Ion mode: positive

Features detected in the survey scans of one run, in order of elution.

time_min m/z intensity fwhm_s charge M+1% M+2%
17.06 668.586 1.4e2 4 - - -
17.06 531.445 1.4e2 11 - - -
17.06 568.466 1.2e2 7 - - -
17.06 617.565 1.2e2 10 - - -
17.06 407.328 9.5e1 4 - - -
17.06 394.336 9.2e1 14 - - -
17.06 659.610 8.6e1 7 - - -
17.06 691.656 8.0e1 5 - - -
17.06 711.594 7.8e1 7 - - -
17.06 528.536 5.8e1 13 - - -
17.07 495.452 1.5e2 47 - - -
17.07 712.609 1.3e2 18 - - -
17.07 380.320 1.0e2 19 - - -
17.07 625.634 6.8e1 7 - - -
17.07 639.651 6.7e1 10 - - -
17.07 368.312 6.1e1 8 - - -
17.07 752.665 5.5e1 4 - - -
17.07 349.290 4.4e1 7 - - -
17.07 182.192 4.1e1 4 - - -
17.07 567.549 1.5e2 15 - - -
17.07 511.487 1.3e2 27 - - -
17.07 543.440 1.3e2 6 - - -
17.07 685.570 1.2e2 14 - - -
17.07 627.533 1.0e2 3 - - -
17.07 411.354 8.4e1 18 - - -
17.07 500.401 8.1e1 14 - - -
17.07 403.294 6.7e1 5 - - -
17.07 719.695 6.2e1 6 - - -
17.07 761.194 5.7e1 12 - - -
17.07 674.489 5.2e1 5 - - -
17.07 732.716 4.9e1 6 - - -
17.08 557.449 1.4e2 22 - - -
17.08 516.439 1.1e2 4 - - -
17.08 661.613 9.9e1 6 - - -
17.08 555.438 8.6e1 5 - - -
17.08 486.390 8.6e1 8 - - -
17.08 672.510 8.5e1 5 - - -
17.08 383.329 6.8e1 32 - - -
17.08 412.373 6.0e1 3 - - -
17.08 398.359 5.4e1 6 - - -
17.08 384.344 5.1e1 10 - - -
17.08 427.385 4.5e1 5 - - -
17.08 667.682 4.5e1 8 - - -
17.09 638.642 1.5e2 4 - - -
17.09 682.600 1.2e2 11 - - -
17.09 415.297 1.1e2 22 - - -
17.09 597.477 8.4e1 5 - - -
17.09 718.695 6.7e1 15 - - -
17.09 369.313 5.3e1 6 - - -
17.10 419.316 1.5e2 4 - - -
17.10 464.408 1.5e2 51 - - -
17.10 481.434 1.3e2 7 - - -
17.10 453.403 1.0e2 3 - - -
17.10 383.326 7.1e1 6 - - -
17.10 409.346 6.7e1 12 - - -
17.10 413.277 5.1e1 5 - - -
17.11 652.641 1.4e2 7 - - -
17.11 955.601 1.2e2 4 - - -
17.11 703.534 1.0e2 13 - - -
17.11 726.629 9.2e1 4 - - -
17.11 469.435 9.0e1 3 - - -
17.11 397.339 7.7e1 7 - - -
17.11 665.656 7.3e1 10 - - -
17.11 725.592 7.0e1 4 - - -
17.11 789.592 5.7e1 6 - - -
17.11 467.336 4.3e1 4 - - -
17.12 505.433 1.5e2 35 - - -
17.12 649.621 1.4e2 17 - - -
17.12 463.389 1.3e2 36 - - -
17.12 473.358 1.2e2 9 - - -
17.12 459.348 1.1e2 20 - - -
17.12 663.634 1.1e2 19 - - -
17.12 499.387 9.5e1 3 - - -
17.12 422.364 9.2e1 13 - - -
17.12 675.643 8.6e1 7 - - -
17.12 555.561 7.8e1 3 - - -
17.12 541.542 7.6e1 22 - - -
17.12 539.421 7.3e1 5 - - -
17.12 291.250 6.1e1 13 - - -
17.12 472.371 6.1e1 10 - - -
17.12 322.295 5.8e1 10 - - -
17.12 653.660 5.8e1 6 - - -
17.12 557.441 1.3e2 5 - - -
17.12 498.492 1.2e2 32 - - -
17.12 627.527 1.1e2 15 - - -
17.12 710.602 1.1e2 4 - - -
17.12 655.553 1.1e2 8 - - -
17.12 484.480 1.0e2 23 - - -
17.12 744.567 9.2e1 6 - - -
17.12 569.448 8.9e1 8 - - -
17.12 533.359 8.0e1 4 - - -
17.12 786.602 6.4e1 3 - - -
17.12 570.589 6.4e1 3 - - -
17.12 738.653 6.2e1 2 - - -
17.12 336.285 5.4e1 10 - - -
17.12 355.283 4.6e1 8 - - -
17.13 424.371 1.4e2 6 - - -
17.13 491.413 1.4e2 6 - - -
17.13 451.389 1.3e2 46 - - -
17.13 503.408 1.3e2 4 - - -
17.13 447.359 9.3e1 7 - - -
17.13 661.496 5.9e1 5 - - -
17.13 611.168 4.3e1 8 - - -
17.14 512.403 1.5e2 9 - - -
17.14 569.460 1.1e2 4 - - -
17.14 393.314 1.1e2 16 - - -
17.14 462.391 1.1e2 29 - - -
17.14 677.656 8.3e1 5 - - -
17.14 746.544 8.2e1 6 - - -
17.14 553.428 8.0e1 2 - - -
17.14 397.335 8.0e1 11 - - -
17.14 745.576 7.7e1 7 - - -
17.14 372.297 6.2e1 3 - - -
17.14 780.669 6.2e1 7 - - -
17.14 352.301 5.7e1 15 - - -
17.14 442.427 5.5e1 8 - - -
17.14 536.161 5.3e1 5 - - -
17.14 720.712 4.9e1 5 - - -
17.14 322.291 4.7e1 11 - - -
17.14 500.502 4.5e1 3 - - -
17.15 467.419 1.1e2 20 - - -
17.15 716.665 7.4e1 2 - - -
17.15 691.672 6.7e1 6 - - -
17.15 382.329 5.7e1 5 - - -
17.15 760.194 5.3e1 6 - - -
17.15 384.344 5.1e1 10 - - -
17.15 359.233 4.1e1 4 - - -
17.16 509.468 1.5e2 12 - - -
17.16 668.581 1.2e2 4 - - -
17.16 688.657 1.2e2 8 - - -
17.16 540.434 9.4e1 7 - - -
17.16 688.532 8.9e1 4 - - -
17.16 660.463 5.5e1 5 - - -
17.16 833.632 3.7e1 6 - - -
17.17 690.653 1.3e2 7 - - -
17.17 654.566 1.2e2 8 - - -
17.17 666.654 1.2e2 4 - - -
17.17 692.675 1.0e2 6 - - -
17.17 417.306 8.9e1 21 - - -
17.17 727.615 7.9e1 7 - - -
17.17 651.538 7.8e1 4 - - -
17.17 570.581 7.5e1 4 - - -
17.17 367.309 6.3e1 5 - - -
17.17 744.706 5.4e1 4 - - -
17.17 368.306 5.3e1 7 - - -
17.17 731.476 1.5e2 4 - - -
17.17 420.331 1.1e2 14 - - -
17.17 645.591 1.1e2 9 - - -
17.17 704.681 1.1e2 11 - - -
17.17 685.421 1.1e2 6 - - -
17.17 736.535 9.5e1 4 - - -
17.17 748.529 8.5e1 7 - - -
17.17 710.636 7.5e1 3 - - -
17.17 406.328 6.8e1 5 - - -
17.18 599.504 1.2e2 7 - - -
17.18 497.466 1.1e2 8 - - -
17.18 541.536 8.2e1 6 - - -
17.18 639.645 7.9e1 5 - - -
17.18 381.316 7.4e1 7 - - -
17.18 528.537 5.4e1 7 - - -
17.19 695.483 1.4e2 5 - - -
17.19 479.426 1.3e2 4 - - -
17.19 747.513 1.2e2 3 - - -
17.19 766.546 1.1e2 5 - - -
17.19 500.406 8.2e1 7 - - -
17.19 533.356 6.8e1 10 - - -
17.19 513.512 5.8e1 8 - - -
17.19 547.363 5.5e1 6 - - -
17.19 511.384 4.3e1 7 - - -
17.20 587.492 1.5e2 9 - - -
17.20 657.563 1.4e2 19 - - -
17.20 613.518 1.3e2 11 - - -
17.20 449.374 1.2e2 29 - - -
17.20 616.458 1.1e2 6 - - -
17.20 423.345 9.7e1 13 - - -
17.20 102.091 8.7e1 38 - - -
17.20 598.608 7.8e1 5 - - -
17.20 661.476 5.4e1 3 - - -
17.20 499.493 4.6e1 7 - - -
17.21 659.611 8.8e1 8 - - -
17.21 583.471 7.7e1 4 - - -
17.21 725.614 7.0e1 4 - - -
17.21 707.473 5.7e1 5 - - -
17.22 453.400 1.1e2 8 - - -
17.22 420.326 1.0e2 7 - - -
17.22 448.380 1.0e2 21 - - -
17.23 637.620 1.2e2 17 - - -
17.23 652.655 1.2e2 12 - - -
17.23 688.643 1.2e2 6 - - -
17.23 531.447 1.2e2 5 - - -
17.23 502.423 1.1e2 9 - - -
17.23 394.334 9.1e1 24 - - -
17.23 635.607 1.5e2 7 - - -
17.23 629.539 1.4e2 7 - - -
17.23 598.511 1.4e2 6 - - -
17.23 481.435 1.2e2 18 - - -
17.23 408.351 9.7e1 10 - - -
17.23 422.364 9.4e1 8 - - -
17.23 313.234 7.2e1 15 - - -
17.23 691.658 7.1e1 4 - - -
